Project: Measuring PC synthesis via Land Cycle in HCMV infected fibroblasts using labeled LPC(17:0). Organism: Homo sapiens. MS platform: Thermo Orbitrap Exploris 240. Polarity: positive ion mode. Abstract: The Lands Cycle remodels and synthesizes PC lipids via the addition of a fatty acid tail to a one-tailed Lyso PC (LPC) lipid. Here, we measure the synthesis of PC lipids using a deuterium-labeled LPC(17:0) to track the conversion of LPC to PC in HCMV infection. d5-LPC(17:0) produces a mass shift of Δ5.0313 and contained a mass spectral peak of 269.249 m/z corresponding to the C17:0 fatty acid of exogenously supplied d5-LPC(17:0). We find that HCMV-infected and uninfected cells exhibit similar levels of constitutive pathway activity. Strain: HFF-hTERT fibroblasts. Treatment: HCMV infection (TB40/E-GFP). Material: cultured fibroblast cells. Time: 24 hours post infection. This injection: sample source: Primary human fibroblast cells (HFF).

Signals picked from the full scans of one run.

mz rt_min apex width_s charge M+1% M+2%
752.727 12.74 1.8e5 8 1 59 -
950.910 12.74 1.5e5 6 1 61 -
676.556 12.74 5.5e4 27 - - -
665.308 12.74 5.4e4 12 - - -
1354.236 12.75 5.6e5 4 1 112 60
866.816 12.75 3.0e5 9 1 69 25
1030.878 12.76 1.1e5 12 - - -
467.221 12.76 6.8e4 157 - - -
766.743 12.78 6.6e5 5 1 50 17
717.594 12.78 6.2e5 5 1 50 14
942.847 12.78 5.4e5 8 1 74 -
738.712 12.78 4.6e5 5 1 58 -
1375.297 12.78 4.5e5 3 1 109 60
769.607 12.78 1.8e5 4 1 47 -
723.675 12.78 1.8e5 5 1 60 -
786.598 12.78 1.2e5 5 1 63 -
1091.897 12.78 1.2e5 4 - - -
947.802 12.78 9.1e4 6 1 82 -
1397.230 12.78 8.3e4 3 - - -
934.895 12.78 8.2e4 3 - - -
759.578 12.78 8.1e4 4 - - -
490.316 12.78 5.7e4 26 - - -
836.805 12.79 2.3e5 6 1 62 -
1026.941 12.79 2.3e5 7 1 81 -
778.743 12.79 1.5e5 5 1 71 -
710.680 12.79 1.1e5 5 - - -
1016.841 12.79 1.1e5 4 - - -
734.680 12.81 4.5e5 5 1 46 14
818.774 12.81 2.9e5 4 1 76 23
739.636 12.81 2.6e5 4 1 59 -
920.899 12.81 1.6e5 5 1 70 -
860.805 12.81 1.4e5 6 1 56 -
841.761 12.81 1.2e5 5 1 71 -
951.777 12.81 1.0e5 11 1 70 -
884.805 12.81 1.0e5 6 1 77 -
966.826 12.81 9.7e4 4 1 78 -
944.899 12.81 8.7e4 7 1 76 -
968.899 12.81 8.6e4 3 - - -
804.758 12.81 6.2e4 8 - - -
980.863 12.82 6.6e5 12 1 66 -
892.831 12.82 5.3e5 8 1 59 19
935.802 12.82 4.1e5 12 1 78 24
976.926 12.82 3.5e5 6 1 59 22
1000.926 12.82 2.4e5 24 - - -
985.818 12.82 1.4e5 8 1 73 -
897.788 12.82 8.9e4 7 - - -
462.266 12.82 6.4e4 45 - - -
856.789 12.83 4.5e5 5 1 67 20
777.651 12.83 2.9e5 5 1 73 -
1064.957 12.83 2.6e5 8 1 63 -
793.625 12.83 8.6e4 5 - - -
788.616 12.85 1.8e5 3 - - -
910.820 12.85 1.3e5 9 1 66 -
1043.861 12.85 9.9e4 3 - - -
1042.857 12.85 8.5e4 4 - - -
904.743 12.85 7.6e4 30 - - -
946.915 12.86 2.6e5 6 1 66 24
968.863 12.86 1.8e5 10 1 73 -
994.915 12.86 9.4e4 8 1 74 -
768.759 12.86 7.7e4 7 - - -
915.777 12.86 7.3e4 6 - - -
1126.952 12.86 5.6e4 4 - - -
862.821 12.87 2.7e5 7 1 57 17
689.620 12.87 1.6e5 7 1 58 -
867.776 12.87 1.3e5 7 1 57 -
1052.957 12.87 8.4e4 16 1 103 -
980.777 12.89 1.0e5 3 2 159 -
1944.521 12.89 7.2e4 3 1 112 86
918.847 12.90 4.4e5 7 1 53 -
792.758 12.90 2.6e5 5 1 64 -
1002.941 12.90 2.2e5 7 1 82 -
743.610 12.90 2.2e5 6 1 59 -
1345.147 12.90 1.9e5 23 1 106 -
764.727 12.90 1.9e5 6 1 65 -
936.836 12.90 1.3e5 7 1 44 -
923.802 12.90 1.2e5 6 1 58 -
992.842 12.90 8.7e4 7 1 74 -
1020.931 12.90 7.9e4 5 - - -
1011.834 12.90 7.4e4 8 1 71 -
749.690 12.90 6.7e4 4 - - -
768.707 12.90 5.2e4 9 - - -
1006.879 12.92 2.4e5 10 1 92 -
1090.973 12.92 1.3e5 9 1 96 -
677.620 12.92 1.2e5 4 - - -
912.837 12.92 1.0e5 7 1 81 -
942.826 12.92 7.2e4 8 1 66 -
1429.240 12.92 6.8e4 15 1 126 100
886.820 12.92 6.0e4 8 - - -
878.728 12.92 5.4e4 74 - - -
998.910 12.93 8.8e4 12 - - -
950.910 12.94 3.5e5 6 1 66 26
922.878 12.94 2.3e5 5 1 61 27
996.929 12.94 6.2e4 7 - - -
885.787 12.96 5.5e5 5 1 65 21
798.711 12.96 1.3e5 5 1 60 -
901.761 12.96 1.2e5 4 1 60 -
1350.102 12.96 7.8e4 16 - - -
937.897 12.96 7.4e4 9 - - -
882.806 12.96 7.3e4 4 - - -
888.837 12.96 7.2e4 10 1 67 -
